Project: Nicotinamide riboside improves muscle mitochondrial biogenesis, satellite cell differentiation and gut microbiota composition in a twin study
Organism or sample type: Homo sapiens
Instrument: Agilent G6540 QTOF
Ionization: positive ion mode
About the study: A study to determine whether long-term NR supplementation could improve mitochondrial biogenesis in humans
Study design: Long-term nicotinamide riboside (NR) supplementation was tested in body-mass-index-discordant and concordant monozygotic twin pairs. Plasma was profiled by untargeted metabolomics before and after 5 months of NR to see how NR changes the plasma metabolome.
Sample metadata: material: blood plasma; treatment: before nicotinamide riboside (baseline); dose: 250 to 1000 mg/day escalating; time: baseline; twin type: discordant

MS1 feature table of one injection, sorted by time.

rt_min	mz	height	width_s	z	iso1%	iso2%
5.49	686.438	7.3e2	16	-	-	-
5.49	450.319	5.6e2	18	-	-	-
5.49	569.377	5.3e2	13	-	-	-
5.49	105.073	4.7e2	5	-	-	-
5.49	497.424	4.3e2	12	-	-	-
5.49	227.140	4.0e2	5	-	-	-
5.50	195.074	1.7e3	3	-	-	-
5.50	145.097	1.0e3	6	-	-	-
5.50	384.348	4.8e2	10	-	-	-
5.50	407.075	4.0e2	8	-	-	-
5.51	391.102	1.6e3	8	-	-	-
5.51	557.443	5.7e2	16	-	-	-
5.51	414.268	4.8e2	6	-	-	-
5.51	114.063	4.5e2	4	-	-	-
5.51	141.958	4.4e2	10	-	-	-
5.51	312.363	4.3e2	6	-	-	-
5.51	263.069	4.0e2	12	-	-	-
5.52	413.084	1.4e3	14	1	24	-
5.52	468.389	1.3e3	91	-	-	-
5.52	161.129	9.0e2	5	-	-	-
5.52	267.179	5.0e2	8	-	-	-
5.52	190.107	4.8e2	5	-	-	-
5.53	361.326	2.3e3	16	-	-	-
5.53	276.145	5.6e2	4	-	-	-
5.53	227.172	5.2e2	7	-	-	-
5.53	182.985	5.1e2	17	-	-	-
5.53	202.071	4.9e2	4	-	-	-
5.53	127.086	4.9e2	4	-	-	-
5.53	358.309	4.3e2	10	-	-	-
5.54	161.092	1.6e3	4	-	-	-
5.54	224.096	5.6e2	9	-	-	-
5.54	157.132	5.6e2	14	-	-	-
5.54	407.333	4.7e2	7	-	-	-
5.54	409.370	3.9e2	12	-	-	-
5.55	413.266	1.9e3	21	-	-	-
5.55	237.234	6.4e2	5	-	-	-
5.55	263.075	6.0e2	6	-	-	-
5.56	584.472	6.6e2	18	-	-	-
5.56	128.082	4.5e2	11	-	-	-
5.56	295.210	4.2e2	4	-	-	-
